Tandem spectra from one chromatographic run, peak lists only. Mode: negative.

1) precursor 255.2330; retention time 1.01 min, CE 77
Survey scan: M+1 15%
M/Z,int
255.2330,100
255.2070,3
255.1613,1

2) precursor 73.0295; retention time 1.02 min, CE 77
M/Z,int
73.0296,100

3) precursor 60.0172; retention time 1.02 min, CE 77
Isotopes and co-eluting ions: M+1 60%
M/Z,int
60.0173,100

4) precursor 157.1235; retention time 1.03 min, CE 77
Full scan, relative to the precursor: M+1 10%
M/Z,int
157.1236,100
69.9468,1

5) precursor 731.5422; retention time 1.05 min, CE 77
M/Z,int
296.2675,39
295.2644,43
282.2524,15
281.2484,20
270.2519,4
269.2464,8
268.2362,8
267.2330,69
256.2368,12
255.2329,21
253.2174,100
152.9960,13
140.0119,6
78.9591,49

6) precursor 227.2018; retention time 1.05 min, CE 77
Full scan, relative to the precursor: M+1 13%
M/Z,int
227.2018,100
227.1688,6

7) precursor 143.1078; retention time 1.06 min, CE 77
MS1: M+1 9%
M/Z,int
143.1080,100
46.0219,1

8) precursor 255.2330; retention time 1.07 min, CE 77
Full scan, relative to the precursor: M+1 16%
M/Z,int
255.3031,1
255.2330,100
255.1653,1

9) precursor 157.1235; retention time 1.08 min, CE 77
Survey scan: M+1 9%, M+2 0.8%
M/Z,int
157.1236,100
59.0139,1

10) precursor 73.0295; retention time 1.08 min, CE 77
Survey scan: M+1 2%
M/Z,int
73.0296,100
64.0684,1

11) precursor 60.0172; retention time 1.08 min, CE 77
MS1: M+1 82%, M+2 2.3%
M/Z,int
60.0173,100
59.0140,1

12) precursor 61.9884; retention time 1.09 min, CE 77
M/Z,int
61.9885,100
45.9936,10

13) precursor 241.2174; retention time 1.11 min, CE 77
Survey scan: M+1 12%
M/Z,int
241.2176,100
197.1554,7

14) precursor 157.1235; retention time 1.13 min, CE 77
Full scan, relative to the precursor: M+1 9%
M/Z,int
157.1237,100
59.0138,1

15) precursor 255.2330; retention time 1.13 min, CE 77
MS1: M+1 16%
M/Z,int
255.2331,100
255.1655,1

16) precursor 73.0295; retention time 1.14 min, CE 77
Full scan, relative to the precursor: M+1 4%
M/Z,int
73.0296,100

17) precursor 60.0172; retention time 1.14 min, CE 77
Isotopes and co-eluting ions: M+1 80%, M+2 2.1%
M/Z,int
60.0173,100

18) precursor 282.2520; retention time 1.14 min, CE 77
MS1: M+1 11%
M/Z,int
282.2528,100
254.1203,6
230.8032,5
168.6481,5
152.3452,5
108.6395,5
93.5057,5

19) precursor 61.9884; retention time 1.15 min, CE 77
M/Z,int
61.9885,100
45.9936,7

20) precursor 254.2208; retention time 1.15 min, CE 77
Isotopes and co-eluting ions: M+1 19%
M/Z,int
254.2209,100
182.5667,6
179.7673,6
108.7838,6
101.2661,6
65.8726,7

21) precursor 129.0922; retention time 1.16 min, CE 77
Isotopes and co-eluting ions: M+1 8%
M/Z,int
129.0923,100
129.0566,3

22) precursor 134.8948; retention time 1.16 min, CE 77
M/Z,int
134.8949,100
99.9260,14
86.7994,1
56.5181,1
47.2409,1
42.1102,1

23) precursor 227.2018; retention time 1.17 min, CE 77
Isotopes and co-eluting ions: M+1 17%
M/Z,int
227.2018,100
78.9442,3

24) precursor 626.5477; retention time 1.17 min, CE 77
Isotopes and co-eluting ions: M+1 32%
M/Z,int
325.1219,100
240.6773,83
135.4919,79
76.0006,89

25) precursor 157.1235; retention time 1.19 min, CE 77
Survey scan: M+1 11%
M/Z,int
157.1774,1
157.1580,1
157.1237,100

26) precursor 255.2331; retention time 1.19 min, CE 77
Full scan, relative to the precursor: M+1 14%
M/Z,int
255.2331,100
157.1233,1

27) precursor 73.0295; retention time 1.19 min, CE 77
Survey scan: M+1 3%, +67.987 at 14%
M/Z,int
73.0296,100
44.0404,1

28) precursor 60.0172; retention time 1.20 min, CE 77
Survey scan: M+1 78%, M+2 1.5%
M/Z,int
60.0173,100

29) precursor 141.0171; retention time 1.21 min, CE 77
M/Z,int
100.8756,3
86.6017,3
59.0140,100
55.3998,3
55.2142,3

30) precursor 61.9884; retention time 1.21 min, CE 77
M/Z,int
61.9885,100
45.9935,8

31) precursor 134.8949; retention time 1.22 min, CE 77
M/Z,int
134.8949,100
99.9260,17

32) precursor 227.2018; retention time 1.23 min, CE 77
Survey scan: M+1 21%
M/Z,int
227.2017,100
63.9933,3

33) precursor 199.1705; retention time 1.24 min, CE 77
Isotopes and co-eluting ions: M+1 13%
M/Z,int
199.1707,100
141.1284,6

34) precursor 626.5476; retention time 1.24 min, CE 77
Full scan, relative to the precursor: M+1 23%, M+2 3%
M/Z,int
106.2481,100
103.1322,87

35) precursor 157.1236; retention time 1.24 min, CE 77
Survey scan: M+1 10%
M/Z,int
157.1570,1
157.1509,1
157.1237,100
157.0892,1

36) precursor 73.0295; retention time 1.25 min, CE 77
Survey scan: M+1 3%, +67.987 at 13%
M/Z,int
73.0296,100
43.0602,1

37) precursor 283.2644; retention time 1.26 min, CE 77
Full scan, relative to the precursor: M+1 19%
M/Z,int
283.2645,100
94.0278,1

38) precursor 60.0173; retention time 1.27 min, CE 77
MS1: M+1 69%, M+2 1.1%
M/Z,int
60.0173,100

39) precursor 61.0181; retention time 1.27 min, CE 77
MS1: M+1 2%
M/Z,int
61.0182,100

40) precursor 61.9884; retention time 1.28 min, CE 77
M/Z,int
61.9885,100
45.9935,7

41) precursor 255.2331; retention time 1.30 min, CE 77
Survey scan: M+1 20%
M/Z,int
255.3028,1
255.2330,100

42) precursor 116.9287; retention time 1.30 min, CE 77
M/Z,int
116.9287,100
99.9259,39

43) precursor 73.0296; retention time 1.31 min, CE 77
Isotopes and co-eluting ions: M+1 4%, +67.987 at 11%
M/Z,int
73.0296,100
50.2953,1

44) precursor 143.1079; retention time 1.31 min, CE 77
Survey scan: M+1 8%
M/Z,int
143.1370,1
143.1080,100
143.0694,1

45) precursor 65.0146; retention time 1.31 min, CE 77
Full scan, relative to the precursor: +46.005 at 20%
M/Z,int
65.0146,100
64.0067,3

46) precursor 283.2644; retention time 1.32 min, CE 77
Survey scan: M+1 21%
M/Z,int
283.2645,100
77.8923,1

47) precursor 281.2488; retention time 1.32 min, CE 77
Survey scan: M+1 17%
M/Z,int
281.2487,100
156.0635,2

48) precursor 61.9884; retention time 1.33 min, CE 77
M/Z,int
61.9884,100
45.9935,7

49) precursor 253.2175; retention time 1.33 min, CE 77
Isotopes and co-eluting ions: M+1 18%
M/Z,int
253.2175,100
209.1551,11

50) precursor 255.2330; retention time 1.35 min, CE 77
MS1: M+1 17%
M/Z,int
255.2331,100
255.1655,1
255.1401,1

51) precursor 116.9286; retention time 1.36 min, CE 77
M/Z,int
116.9287,100
99.9259,38

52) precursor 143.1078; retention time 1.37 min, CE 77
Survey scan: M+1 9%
M/Z,int
143.1080,100
143.0785,1
143.0697,1

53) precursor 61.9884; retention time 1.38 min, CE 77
M/Z,int
61.9885,100
45.9935,7

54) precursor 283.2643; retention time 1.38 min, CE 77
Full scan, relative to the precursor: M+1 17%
M/Z,int
283.2644,100
86.8875,1

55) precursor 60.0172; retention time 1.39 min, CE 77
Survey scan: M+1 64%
M/Z,int
60.0173,100
59.9855,1

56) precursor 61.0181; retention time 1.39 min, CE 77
M/Z,int
61.0181,100
60.9932,2

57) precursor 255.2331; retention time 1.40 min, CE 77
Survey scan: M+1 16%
M/Z,int
255.2332,100
255.1614,1

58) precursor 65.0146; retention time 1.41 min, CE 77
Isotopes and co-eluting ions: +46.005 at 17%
M/Z,int
65.0146,100
64.0068,3

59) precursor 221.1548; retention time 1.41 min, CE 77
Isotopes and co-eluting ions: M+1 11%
M/Z,int
221.1548,100
164.0847,1

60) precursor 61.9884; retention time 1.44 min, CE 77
M/Z,int
61.9885,100
45.9935,6

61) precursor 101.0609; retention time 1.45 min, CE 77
M/Z,int
101.0610,100
73.0295,4

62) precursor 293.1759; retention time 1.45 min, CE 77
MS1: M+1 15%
M/Z,int
293.1794,8
236.1055,61
221.1548,100
220.1470,53
218.0956,3
192.1156,8
96.9603,9
71.0139,6

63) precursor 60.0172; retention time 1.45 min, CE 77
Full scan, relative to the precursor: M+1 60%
M/Z,int
60.0173,100
59.9855,1

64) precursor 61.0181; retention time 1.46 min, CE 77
M/Z,int
61.0181,100
56.9351,1

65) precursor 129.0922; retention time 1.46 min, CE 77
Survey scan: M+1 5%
M/Z,int
129.1324,1
129.1180,1
129.0923,100
129.0595,1

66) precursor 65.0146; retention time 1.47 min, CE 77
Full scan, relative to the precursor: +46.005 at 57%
M/Z,int
65.0146,100
57.9843,1

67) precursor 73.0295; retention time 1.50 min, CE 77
M/Z,int
73.0296,100
72.9936,1

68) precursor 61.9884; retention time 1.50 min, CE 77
M/Z,int
61.9885,100
45.9935,7

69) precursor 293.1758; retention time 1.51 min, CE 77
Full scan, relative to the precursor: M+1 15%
M/Z,int
293.1787,9
236.1056,54
221.1549,100
220.1471,55
192.1156,9
96.9602,10
79.9575,4
71.0139,5

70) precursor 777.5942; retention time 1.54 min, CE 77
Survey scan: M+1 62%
M/Z,int
777.5953,100
311.2928,7
310.2837,4
295.2639,11
285.2694,6
284.2664,12
283.2599,34
282.2521,37
281.2486,39
164.0246,12
163.0165,6
152.9959,14
96.9697,93
95.9619,47

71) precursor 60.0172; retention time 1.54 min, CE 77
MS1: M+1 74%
M/Z,int
60.0173,100
59.9854,2
59.0140,1

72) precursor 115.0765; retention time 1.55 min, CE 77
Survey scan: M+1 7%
M/Z,int
115.0766,100
97.9315,1

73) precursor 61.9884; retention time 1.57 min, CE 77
M/Z,int
61.9885,100
45.9935,8

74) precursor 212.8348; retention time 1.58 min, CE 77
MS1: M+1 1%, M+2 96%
M/Z,int
212.8350,10
123.9022,35
114.9364,100

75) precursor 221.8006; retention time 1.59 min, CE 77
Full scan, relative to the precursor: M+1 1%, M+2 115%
M/Z,int
221.8009,18
123.9022,100

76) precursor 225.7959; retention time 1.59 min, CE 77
M/Z,int
225.7955,18
127.8974,25
125.8999,100
123.9022,24

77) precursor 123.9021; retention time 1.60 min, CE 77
M/Z,int
123.9022,100
82.0414,2
82.0300,1
41.0145,3

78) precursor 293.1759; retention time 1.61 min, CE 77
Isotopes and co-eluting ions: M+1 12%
M/Z,int
293.1786,4
236.1056,53
221.1548,100
220.1472,43
193.1607,4
192.1158,7
136.0907,3
71.0140,4

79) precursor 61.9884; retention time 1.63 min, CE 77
M/Z,int
61.9884,100
45.9935,8

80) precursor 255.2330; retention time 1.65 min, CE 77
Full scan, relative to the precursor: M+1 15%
M/Z,int
255.3032,1
255.2330,100

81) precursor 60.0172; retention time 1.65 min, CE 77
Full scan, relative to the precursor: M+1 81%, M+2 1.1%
M/Z,int
60.0173,100
59.9854,1
59.0139,1

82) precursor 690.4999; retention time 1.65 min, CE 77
M/Z,int
257.2393,4
256.2366,9
255.2329,100
254.2208,23
253.2174,21
196.0382,3
140.0118,6
78.9591,20

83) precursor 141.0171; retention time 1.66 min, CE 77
M/Z,int
129.7872,3
85.4740,3
71.7316,3
66.8123,3
59.0139,100
44.2370,3

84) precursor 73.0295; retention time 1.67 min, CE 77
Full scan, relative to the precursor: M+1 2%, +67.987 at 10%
M/Z,int
73.0296,100

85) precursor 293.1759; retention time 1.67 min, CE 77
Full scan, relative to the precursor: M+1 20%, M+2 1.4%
M/Z,int
293.1776,4
236.1055,62
236.0750,3
221.1548,100
220.1469,50
193.1602,5
192.1163,4
71.0140,5

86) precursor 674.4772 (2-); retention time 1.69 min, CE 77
M/Z,int
674.4749,4
267.2329,68
256.2369,4
255.2331,12
253.2173,100
241.2175,40
239.2025,11
227.2016,19
196.0380,3
140.0121,6

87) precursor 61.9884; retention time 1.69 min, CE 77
M/Z,int
61.9884,100
45.9935,8

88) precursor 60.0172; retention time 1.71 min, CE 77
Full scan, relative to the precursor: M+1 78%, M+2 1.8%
M/Z,int
60.0173,100

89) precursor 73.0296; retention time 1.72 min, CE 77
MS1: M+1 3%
M/Z,int
73.0296,100

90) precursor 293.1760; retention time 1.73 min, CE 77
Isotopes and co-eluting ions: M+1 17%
M/Z,int
293.1771,4
236.1055,56
221.1549,100
220.1471,53
193.1599,5
192.1159,6
96.9607,4
71.0140,5

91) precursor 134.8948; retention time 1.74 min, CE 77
M/Z,int
134.8949,100
117.9324,2
99.9255,10

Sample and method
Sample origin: Escherichia coli
Instrument: Thermo Orbitrap Exploris 240
Material: bacterial cell pellet
Time: 2 h
Dose: 4x MIC
Strain: clinical isolate
Project: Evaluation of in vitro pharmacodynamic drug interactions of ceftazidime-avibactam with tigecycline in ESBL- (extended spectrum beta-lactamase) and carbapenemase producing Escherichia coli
